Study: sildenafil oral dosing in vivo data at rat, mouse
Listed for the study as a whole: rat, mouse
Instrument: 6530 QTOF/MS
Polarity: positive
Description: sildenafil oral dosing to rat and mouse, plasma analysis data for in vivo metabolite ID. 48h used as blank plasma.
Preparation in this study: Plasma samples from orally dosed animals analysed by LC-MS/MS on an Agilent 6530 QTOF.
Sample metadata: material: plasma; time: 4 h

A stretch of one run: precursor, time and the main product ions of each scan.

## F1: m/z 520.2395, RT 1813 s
strong (>30%): 420.1982 422.2151 464.1942 466.2032 467.2052 484.2170
medium (5-30%): 104.1050 168.0131 184.0769 333.1350 404.1633 418.1748 421.1923 440.2157

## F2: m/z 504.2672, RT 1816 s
strong (>30%): 424.2500 486.2598 487.2517
medium (5-30%): 188.1015 256.0665 367.8016 405.2139 406.2343 422.2378 436.2241 441.2297 450.2601 451.2323 468.2414

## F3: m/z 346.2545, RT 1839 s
strong (>30%): 105.0747 107.0892 109.0999 110.1010 117.0672 121.1035 123.0741 123.1127 123.9723 134.1081 140.9155 172.8637 206.1319 222.0921

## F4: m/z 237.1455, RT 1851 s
strong (>30%): 102.0311 105.0683 113.0377 116.9905 118.9223 121.0641 121.0949 123.0795 133.0971 136.0596 136.8911 139.0815
medium (5-30%): 109.8973 160.1054

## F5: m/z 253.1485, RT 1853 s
strong (>30%): 109.1004 144.9596 172.9549
medium (5-30%): 100.9342 105.0743 108.9777 111.0376 116.9953 119.0848 121.0939 129.0724 133.0601 158.0986 170.0945

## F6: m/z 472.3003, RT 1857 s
strong (>30%): 107.0869 119.0825 123.0786 135.1151 141.0668 176.0702 177.1218 204.9256 207.0677 208.0293 231.1123 283.1216 310.8929 438.2473

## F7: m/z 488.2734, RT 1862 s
strong (>30%): 130.9904 131.0851 157.0966 169.0788 173.1272 195.0144 200.0910 408.2550 409.2678 424.2900 436.1899 452.2468 470.2495 488.2717

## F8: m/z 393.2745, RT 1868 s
strong (>30%): 123.0574
medium (5-30%): 106.0242 124.0587 227.1353
weak (<5%): 123.1510 242.8019

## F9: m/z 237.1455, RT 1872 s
strong (>30%): 103.0564 105.0733 110.9620 115.0514 117.0746 119.0827 121.1020 123.0505 123.0849 136.0783 137.0928 140.0480 146.0866 171.0785

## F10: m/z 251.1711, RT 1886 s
strong (>30%): 105.0681 107.0831 109.0727 109.1037 123.0608 127.0134 128.0611 129.0644 131.0866 133.0964 133.9054 134.8870 137.0642 150.0544

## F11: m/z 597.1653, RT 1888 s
strong (>30%): 110.0714 120.0783 129.1007 136.0702
medium (5-30%): 116.0649 159.0708 172.1461 181.0982 191.1117 209.0954 265.1144 270.1111 515.2993 542.1378

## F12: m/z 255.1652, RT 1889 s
strong (>30%): 144.9602 172.9538
medium (5-30%): 105.0722 108.9844 109.0608 109.1025 111.0405 111.0799 119.0891 121.1005 123.0819 145.0585 146.9529 174.9572
